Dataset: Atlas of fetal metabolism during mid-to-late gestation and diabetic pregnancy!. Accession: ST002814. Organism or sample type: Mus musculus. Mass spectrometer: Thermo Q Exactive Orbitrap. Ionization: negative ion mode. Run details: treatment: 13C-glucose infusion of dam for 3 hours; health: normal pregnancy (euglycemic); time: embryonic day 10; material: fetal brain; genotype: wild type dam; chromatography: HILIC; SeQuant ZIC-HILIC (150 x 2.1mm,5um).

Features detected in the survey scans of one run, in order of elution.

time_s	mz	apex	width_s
1029	160.8935	6.0e4	34
1029	125.0030	5.3e4	31
1029	116.9760	4.8e4	24
1029	708.6383	3.8e4	21
1029	936.5408	3.6e4	35
1029	174.9230	3.4e4	20
1029	588.6985	3.1e4	27
1029	610.7444	2.7e4	24
1029	694.6632	2.6e4	35
1029	130.9739	2.6e4	24
1029	846.5493	2.4e4	35
1029	154.8631	2.2e4	17
1033	116.9257	1.8e5	27
1033	116.9927	1.8e5	28
1033	100.9580	1.3e5	24
1033	116.9442	1.2e5	37
1033	116.9712	1.1e5	48
1033	138.9845	9.6e4	21
1033	106.9924	8.8e4	34
1033	138.9459	7.6e4	31
1033	182.9561	7.0e4	38
1033	161.0037	6.0e4	24
1033	72.9853	6.0e4	24
1033	116.9414	5.1e4	24
1033	116.9668	4.9e4	21
1033	182.9979	4.8e4	31
1033	456.7757	4.4e4	38
1033	72.9752	3.6e4	42
1033	116.9649	3.4e4	45
1036	182.8975	1.1e5	61
1036	116.9630	9.6e4	52
1036	138.9570	5.4e4	41
1036	160.9693	3.2e4	31
1036	72.9744	2.7e4	35
1036	754.6641	2.2e4	38
1036	94.9547	2.0e4	53
1036	760.6724	1.9e4	20
1036	612.7167	1.7e4	21
1040	116.9721	1.1e5	49
1040	100.9743	5.1e4	17
1040	493.7837	3.8e4	14
1040	522.8045	3.2e4	14
1040	920.5671	3.2e4	38
1040	888.6215	2.7e4	14
1040	178.9743	2.3e4	21
1040	363.8591	2.1e4	14
1040	184.9865	2.1e4	21
1043	509.7570	2.5e4	18
1043	644.7424	2.4e4	14
1043	615.7209	2.0e4	17
1046	185.0264	3.0e4	63
1046	95.0034	1.8e4	60
1046	281.2481	1.3e4	86
1050	770.6394	1.4e4	18
1054	116.9452	7.8e4	21
1054	437.7948	1.9e4	32
1054	445.7808	1.4e4	32
1054	506.7789	1.2e4	29
1057	642.6926	2.2e4	29
1057	824.5654	1.2e4	18
1057	72.9705	1.1e4	14
1061	480.7365	1.2e5	29
1061	182.9383	7.7e4	66
1061	580.6934	4.6e4	28
1061	558.7106	3.0e4	21
1061	664.6749	2.6e4	25
1061	460.7543	2.4e4	21
1061	160.9707	2.3e4	18
1061	620.7116	2.0e4	14
1061	702.6306	1.9e4	18
1061	160.9277	1.9e4	42
1061	582.6921	1.8e4	18
1061	604.6729	1.8e4	18
1061	117.9534	1.7e4	39
1061	596.6679	1.6e4	14
1061	544.7356	1.6e4	14
1061	536.7035	1.6e4	18
1061	161.9435	1.5e4	25
1061	502.7601	1.2e4	25
1061	604.7372	1.2e4	14
1061	343.8281	1.1e4	28
1061	98.9472	9.5e3	14
1064	336.8169	1.7e5	25
1064	292.8272	8.6e4	25
1064	436.7731	7.9e4	21
1064	458.7559	6.9e4	25
1064	414.7651	6.6e4	25
1064	496.7105	5.8e4	21
1064	374.7727	5.6e4	21
1064	338.8146	5.0e4	25
1064	520.7557	4.4e4	21
1064	416.7631	2.7e4	21
1064	536.7292	2.7e4	18
1064	184.9875	2.7e4	21
1064	498.7086	2.6e4	21
1064	376.7706	2.4e4	21
1064	618.6480	2.1e4	21
1064	482.7615	1.9e4	28
1064	474.7301	1.8e4	14
1064	522.7519	1.8e4	25
1064	498.7351	1.8e4	21
1064	453.7676	1.6e4	22
1064	340.8293	1.4e4	21
1064	125.9585	1.2e4	36
1064	400.8151	1.2e4	21
1064	237.8639	1.0e4	18
1064	496.7559	9.7e3	21
1064	142.9948	9.5e3	540
1068	398.8169	3.4e4	25
1068	294.8252	2.7e4	25
1068	438.7707	2.6e4	21
1068	658.6663	2.3e4	14
1068	380.8217	2.0e4	28
1068	184.9519	1.9e4	43
1068	238.8842	1.9e4	18
1068	314.8505	1.6e4	25
1068	276.8949	1.1e4	21
1071	182.9352	8.3e4	36
1071	232.9044	3.5e4	32
1071	184.9318	2.7e4	36
1071	294.8509	1.8e4	21
1071	336.8080	1.4e4	21
1071	190.8908	1.3e4	25
1071	272.8374	1.2e4	18
1071	420.8142	1.1e4	28
1071	392.7740	1.1e4	14
1075	254.8623	4.4e4	29
1075	298.8762	3.3e4	40
1075	376.7996	2.6e4	25
1075	442.7699	2.0e4	25
1075	364.8479	1.8e4	47
1075	256.8954	1.5e4	25
1075	458.8015	1.2e4	36
1079	172.9160	7.9e4	61
1079	156.9384	5.7e4	88
1079	278.8771	4.5e4	32
1079	210.9254	4.3e4	40
1079	360.8249	3.4e4	39
1079	320.8335	2.8e4	29
1079	426.7946	2.6e4	29
1079	256.8631	1.8e4	29
1079	324.8555	1.7e4	32
1079	466.7876	1.6e4	43
1079	192.9148	1.5e4	36
1079	280.8750	1.4e4	33
1079	338.8441	1.4e4	22
1079	354.8306	1.0e4	25
1079	266.8925	1.0e4	22
1079	332.8645	9.4e3	22
1082	344.8506	3.7e4	44
1082	222.9101	3.3e4	29
1082	174.9170	2.5e4	40
1082	250.9182	2.1e4	51
1082	410.8211	1.8e4	33
1082	103.9976	1.8e4	329
1082	196.9312	1.4e4	25
1082	222.0200	1.2e4	58
1082	348.8733	1.2e4	43
1082	296.8558	1.0e4	32
1082	224.9082	9.9e3	25
1086	238.8885	5.8e4	51
1086	182.9548	5.6e4	211
1086	270.8927	4.5e4	40
1086	304.8600	2.2e4	47
1086	240.8893	2.0e4	47
1086	327.9845	1.3e4	33
1086	450.8139	1.2e4	40
1086	158.9361	1.1e4	61
1086	280.8819	1.1e4	33
1090	182.8953	5.5e4	33
1090	328.8779	2.6e4	190
1090	330.8591	1.8e4	47
1090	95.0037	1.8e4	40
1090	195.9049	1.6e4	94
1090	322.8706	1.5e4	43
1090	392.8341	1.5e4	36
1090	416.8413	1.5e4	47
1090	316.8921	1.3e4	172
1090	308.8816	1.2e4	33
1090	352.8407	1.1e4	87
1090	310.8852	1.0e4	33
1090	264.9012	9.9e3	33
1093	370.8520	2.1e4	44
1093	178.9022	1.6e4	190
1093	292.8748	1.2e4	40
1093	394.8478	1.1e4	115
1097	182.9904	7.4e4	65
1097	266.9289	2.4e4	186
1100	94.9820	1.2e4	76
1100	312.9135	9.3e3	33
1104	228.9314	1.1e5	144
1104	183.0295	7.7e4	22
1104	185.0276	2.6e4	86
1104	182.9936	2.3e4	54
1104	342.8723	1.2e4	172
1108	294.9030	3.2e4	129
1108	171.9591	1.7e4	133
1111	188.9384	1.9e5	221
1111	206.9489	7.0e4	218
1111	200.9565	6.2e4	276
